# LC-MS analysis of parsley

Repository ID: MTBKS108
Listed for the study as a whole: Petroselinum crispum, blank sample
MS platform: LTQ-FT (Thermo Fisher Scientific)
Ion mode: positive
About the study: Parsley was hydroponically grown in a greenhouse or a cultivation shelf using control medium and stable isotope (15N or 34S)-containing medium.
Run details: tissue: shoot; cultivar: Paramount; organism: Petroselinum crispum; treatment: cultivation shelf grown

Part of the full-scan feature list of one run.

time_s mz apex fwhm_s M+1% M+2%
4380 614.3076 1.7e5 20 - -
4380 552.8789 1.6e5 14 - -
4380 691.0958 1.5e5 12 - -
4384 962.2450 1.8e5 30 - -
4384 964.8260 1.7e5 32 - -
4384 552.8898 1.5e5 10 - -
4384 843.0971 1.5e5 31 - -
4384 750.2048 1.4e5 30 - -
4386 562.9525 1.7e5 31 - -
4386 517.7175 1.7e5 31 - -
4388 253.0856 7.5e6 26 15 1
4388 614.3377 1.7e5 12 - -
4390 505.1641 4.3e5 22 37 4
4392 614.3164 2.1e5 8 - -
4392 552.8858 1.9e5 18 - -
4401 599.4085 1.3e6 26 44 9
4484 476.2768 2.0e5 18 22 2
4504 317.1017 1.1e6 20 17 -
4507 750.1968 2.1e5 13 71 -
4507 607.1543 1.6e5 18 89 -
4509 615.1401 1.5e5 20 70 -
4511 614.3075 2.7e5 14 - -
4511 552.8796 2.3e5 9 - -
4511 691.0973 2.2e5 24 - -
4511 203.0329 1.7e5 20 - -
4511 502.6178 1.6e5 16 - -
4511 959.6798 1.5e5 30 - -
4513 964.8253 2.0e5 30 - -
4513 962.2455 2.0e5 30 - -
4513 878.7313 1.5e5 9 41 -
4513 1120.6131 1.4e5 28 - -
4514 287.0868 2.8e5 14 17 -
4514 614.3185 2.5e5 18 - -
4514 517.7180 2.1e5 32 - -
4514 691.1087 2.1e5 16 - -
4514 750.2030 1.9e5 29 - -
4514 562.9520 1.9e5 34 - -
4516 287.0910 1.2e7 25 13 1
4516 573.1751 1.7e6 16 34 5
4516 552.8877 2.0e5 30 - -
4516 614.3281 1.5e5 32 - -
4518 600.1346 6.4e5 24 79 -
4518 592.1487 5.0e5 24 66 -
4518 203.0338 3.2e5 18 12 -
4518 328.1177 2.2e5 16 17 -
4520 735.1906 6.8e5 22 87 -
4520 477.6062 4.1e5 24 62 -
4520 287.0869 2.7e5 11 17 -
4520 878.2331 1.7e5 20 120 -
4520 843.0970 1.7e5 30 - -
4522 561.1963 1.6e5 30 - -
4522 614.3477 1.5e5 13 - -
4522 614.7398 1.5e5 30 - -
4527 746.2801 2.2e5 16 43 13
4527 535.1960 1.6e5 16 25 -
4554 679.3895 2.4e5 17 36 7
4563 220.1685 2.4e5 17 - -
4569 220.1695 5.4e5 24 17 -
4583 220.1695 2.6e5 14 - -
4633 518.3236 4.6e5 22 25 4
4676 1102.8190 5.6e5 20 17 -
4676 1102.5688 3.8e5 22 119 -
4676 1103.3206 3.2e5 20 6 -
4676 1102.3192 1.6e5 22 - -
4694 478.2922 1.4e6 20 20 2
4696 359.2215 2.0e5 20 24 -
4696 341.2110 1.8e5 20 24 -
4708 599.4086 9.1e5 18 40 8
4741 672.4162 2.8e5 19 31 6
4743 655.3891 6.5e5 21 31 6
4743 637.3791 1.5e5 21 32 7
4774 478.2920 1.9e6 18 20 2
4798 599.4088 1.6e5 20 44 9
4802 234.1851 4.9e5 25 17 1
4816 234.1852 1.6e5 6 - -
4892 520.3388 2.8e6 26 22 2
4921 583.4137 1.5e6 18 37 8
4957 433.2580 1.1e6 24 24 2
4957 455.2403 1.8e5 31 24 -
4963 355.2266 4.5e5 19 23 -
4963 373.2371 4.2e5 19 23 -
4963 471.2142 1.8e5 30 - -
4984 520.3386 4.6e6 26 22 2
4984 1039.6743 2.4e5 20 55 17
5020 454.2921 1.6e6 23 18 1
5051 343.2266 2.0e5 19 23 -
5153 248.2008 1.7e5 19 18 -
5157 233.0442 1.7e5 19 9 -
5161 301.1069 3.3e5 23 15 -
5216 271.0963 7.1e5 26 17 1
5216 560.1589 2.0e5 24 72 -
5218 203.0338 4.4e5 24 14 -
5218 203.0334 3.1e5 30 20 -
5218 244.0604 2.0e5 24 12 -
5360 496.3388 2.9e6 38 22 2
5364 991.6730 2.2e5 32 51 17
5409 522.3553 1.7e5 39 29 -
5498 601.4253 2.2e5 18 38 9
5498 583.4147 1.7e5 21 50 8
5500 618.4275 5.5e5 27 38 8
5594 522.3553 2.4e5 54 - -
5640 618.4276 5.5e5 29 40 -
5640 583.4148 1.5e5 23 46 -
5644 617.4202 1.6e5 45 - -
5682 663.4103 3.7e5 36 - -
5684 698.4466 1.0e6 40 35 -
5684 645.4002 2.5e5 36 - -
5688 501.3576 1.5e5 37 29 5
5690 719.3767 5.2e5 44 36 7
5694 703.4029 2.8e5 42 - -
5712 617.4202 1.8e5 92 35 -
5724 710.4476 2.9e5 20 39 9
5724 371.2216 2.4e5 22 23 -
5726 393.2034 5.5e5 24 20 3
5726 353.2111 3.0e5 20 23 3
5726 693.4209 1.8e5 20 45 7
5728 731.3766 1.9e5 22 39 9
5744 618.4279 4.1e5 31 41 9
5781 698.4476 1.5e5 33 34 9
5938 617.4206 2.5e5 53 43 8
5940 938.5625 7.4e5 23 55 16
5942 903.5267 2.8e5 23 53 15
5942 960.4966 2.1e5 27 30 10
5953 615.4045 7.7e5 43 36 -
5965 599.4090 1.4e6 59 38 -
5967 581.3994 2.4e5 59 42 -
5981 959.4928 3.9e5 28 - -
5981 794.5057 2.7e5 20 42 9
6005 583.4150 3.2e5 19 39 9
6008 600.4182 3.0e5 25 45 8
6013 938.5631 6.1e5 16 52 -
6013 959.4929 3.9e5 16 59 15
6025 618.4283 5.2e5 14 39 17
6025 726.4792 4.5e5 20 39 9
6025 747.4087 1.8e5 24 41 -
6029 794.5059 3.6e5 10 44 12
6029 815.4356 2.7e5 10 48 6
6035 600.4185 1.6e5 20 - -
6056 618.4277 1.2e6 14 55 21
6056 601.4261 1.7e5 12 48 13
6068 600.4188 1.7e5 17 - -
6076 794.5060 2.8e5 11 47 10
6079 780.5264 5.1e5 11 43 9
6079 801.4559 1.7e5 13 44 14
6079 623.2505 1.6e5 17 37 -
6081 745.4892 2.5e5 11 44 12
6081 583.4363 2.1e5 13 34 7
6087 601.4257 3.8e5 13 39 9
6087 666.6040 1.8e5 19 - -
6089 618.4277 1.3e6 21 32 11
6090 617.4205 3.0e5 21 - -
6098 600.4180 3.3e5 14 - -
6113 744.5050 4.4e5 14 43 10
6118 780.5268 3.8e5 18 45 9
6118 583.4364 1.5e5 18 35 9
6122 799.4406 2.0e5 16 45 -
6124 778.5105 5.6e5 16 43 3
6124 761.4845 1.9e5 18 39 12
6138 866.5422 4.3e5 24 54 16
6140 553.2954 3.3e5 13 36 7
6147 401.2841 1.6e5 13 26 -
6151 607.2548 1.8e6 13 32 5
6155 600.4180 3.8e5 27 33 7
6155 778.5107 2.3e5 11 47 10
6165 491.3157 7.5e5 12 30 6
6165 529.2718 3.6e5 12 29 7
6165 473.3053 2.0e5 12 36 -
6167 513.2978 4.1e5 12 32 6
6171 555.3108 6.2e5 11 35 5
6174 563.2654 8.5e5 13 35 5
6191 616.4144 1.8e5 9 - -
6197 617.4195 3.6e6 17 38 7
6197 1255.8205 2.2e5 13 73 36
6199 655.3767 9.2e5 18 39 7
6199 639.4029 7.9e5 18 43 9
6205 625.2670 2.2e5 12 39 -
6213 614.3083 1.6e5 6 - -
6213 600.4291 1.4e5 24 - -
6215 565.4047 3.1e5 13 - -
6216 614.2915 1.8e5 6 - -
6216 552.8678 1.7e5 8 - -
6216 691.0820 1.4e5 26 - -
6220 609.2721 1.7e5 11 - -
6221 552.8769 1.4e5 37 - -
6231 615.4052 1.3e6 54 42 -
6231 566.4081 1.7e5 39 21 -
6232 599.4081 4.4e7 36 42 6
6232 507.3476 3.3e5 32 35 7
6232 584.4191 2.6e5 48 27 -
6234 602.4297 1.7e5 39 25 -
6237 565.4050 3.5e5 30 - -
6237 435.2898 2.4e5 39 33 -
6239 583.4157 6.6e5 48 - -
6248 543.2875 9.2e5 14 29 8
6248 527.3137 8.6e5 14 31 5
6248 1031.6405 6.0e5 10 64 26
6248 1026.6852 3.1e5 12 77 31
6248 1047.6145 2.2e5 10 68 25
6249 505.3313 1.5e6 12 31 5
6249 609.2713 9.5e5 13 36 6
6249 536.3740 5.4e5 17 37 5
6249 487.3212 2.9e5 13 32 5
6249 550.3900 1.8e5 15 36 -
6256 585.4523 3.2e5 16 35 9
6259 926.5857 8.4e5 30 49 13
6259 947.5154 3.2e5 45 52 14
6261 931.5416 1.7e5 47 - -
6299 736.4998 4.2e5 6 - -
6299 757.4295 2.5e5 6 - -
